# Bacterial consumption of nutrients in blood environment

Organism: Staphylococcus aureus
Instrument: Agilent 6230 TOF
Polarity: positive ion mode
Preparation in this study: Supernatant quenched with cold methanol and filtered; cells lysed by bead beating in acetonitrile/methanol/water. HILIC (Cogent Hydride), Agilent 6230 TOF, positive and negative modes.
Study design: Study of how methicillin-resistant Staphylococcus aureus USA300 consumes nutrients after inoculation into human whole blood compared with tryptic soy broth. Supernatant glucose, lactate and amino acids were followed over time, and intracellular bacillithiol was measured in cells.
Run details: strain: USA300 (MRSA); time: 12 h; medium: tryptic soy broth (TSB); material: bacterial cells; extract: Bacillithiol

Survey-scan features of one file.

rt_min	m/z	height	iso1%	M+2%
9.76	759.270	2.2e4	35	30
9.76	523.414	1.8e4	-	-
9.76	341.036	1.1e4	-	-
9.76	279.071	6.0e3	-	-
9.76	401.177	5.8e3	-	-
9.76	579.133	5.7e3	-	-
9.78	737.289	2.3e4	34	24
9.78	781.252	1.9e4	37	24
9.78	349.189	1.3e4	-	-
9.78	522.180	1.3e4	-	-
9.78	382.182	1.1e4	-	-
9.78	304.126	1.0e4	-	-
9.78	263.185	5.9e3	-	-
9.78	451.217	5.8e3	-	-
9.80	793.322	2.0e4	-	-
9.80	320.142	1.5e4	-	-
9.81	412.223	2.4e4	-	-
9.81	803.233	1.5e4	34	-
9.81	659.071	8.0e3	-	-
9.83	142.132	1.1e4	-	-
9.83	744.343	7.6e3	-	-
9.83	311.124	7.5e3	-	-
9.83	630.303	7.0e3	-	-
9.85	352.206	3.8e4	-	-
9.85	131.161	3.6e4	-	-
9.85	138.099	1.6e4	-	-
9.85	601.114	1.3e4	-	-
9.85	273.170	9.6e3	-	-
9.85	802.515	7.7e3	-	-
9.85	619.150	6.7e3	-	-
9.85	551.354	6.0e3	-	-
9.85	376.201	5.6e3	-	-
9.85	209.111	5.6e3	-	-
9.85	293.184	5.6e3	-	-
9.86	315.152	1.8e4	-	-
9.86	661.069	6.0e3	-	-
9.86	348.179	5.8e3	-	-
9.88	717.348	1.0e4	-	-
9.88	331.214	9.3e3	-	-
9.88	523.185	8.6e3	-	-
9.88	587.280	7.4e3	-	-
9.88	393.206	7.0e3	-	-
9.88	825.218	6.9e3	-	-
9.88	318.239	6.8e3	-	-
9.90	298.134	3.1e4	22	-
9.90	443.341	2.3e4	-	-
9.90	148.120	1.3e4	-	-
9.90	487.366	1.2e4	-	-
9.90	144.984	1.1e4	-	-
9.90	236.133	1.0e4	-	-
9.90	1089.421	8.4e3	-	-
9.90	674.327	6.6e3	-	-
9.90	457.346	6.5e3	-	-
9.90	87.056	6.1e3	-	-
9.90	454.220	6.0e3	-	-
9.90	377.205	5.8e3	-	-
9.91	471.224	1.1e4	-	-
9.91	603.113	6.9e3	-	-
9.91	1046.400	6.9e3	-	-
9.91	372.131	6.2e3	-	-
9.91	224.118	6.2e3	-	-
9.93	354.146	2.9e4	19	-
9.93	838.350	1.2e4	-	-
9.95	369.297	6.7e3	-	-
9.95	522.302	5.7e3	-	-
9.95	214.120	5.5e3	-	-
9.96	78.091	2.3e4	-	-
9.96	561.238	1.8e4	38	-
9.96	749.297	1.8e4	-	-
9.96	421.240	1.2e4	-	-
9.96	437.245	7.0e3	-	-
9.96	761.372	6.5e3	-	-
9.96	174.135	6.0e3	-	-
9.98	267.187	2.0e4	25	-
9.98	360.985	8.6e3	-	-
9.98	457.355	6.6e3	-	-
9.98	422.237	6.2e3	-	-
10.00	173.131	2.3e4	-	-
10.00	171.189	1.5e4	-	-
10.00	393.212	7.8e3	-	-
10.00	444.343	7.4e3	-	-
10.00	195.123	6.9e3	-	-
10.01	298.090	2.8e4	-	-
10.01	585.273	1.6e4	-	-
10.01	312.236	1.3e4	-	-
10.01	313.196	1.0e4	-	-
10.01	1045.396	9.9e3	-	-
10.01	190.147	9.8e3	-	-
10.01	394.245	6.5e3	-	-
10.01	408.319	6.4e3	-	-
10.03	355.288	2.4e4	-	-
10.03	371.126	2.3e4	-	-
10.03	490.222	1.6e4	-	-
10.03	673.324	1.4e4	-	-
10.03	711.097	1.2e4	-	-
10.03	361.202	9.6e3	-	-
10.03	258.040	7.3e3	-	-
10.03	353.132	7.0e3	-	-
10.03	359.138	6.3e3	-	-
10.03	203.086	6.3e3	-	-
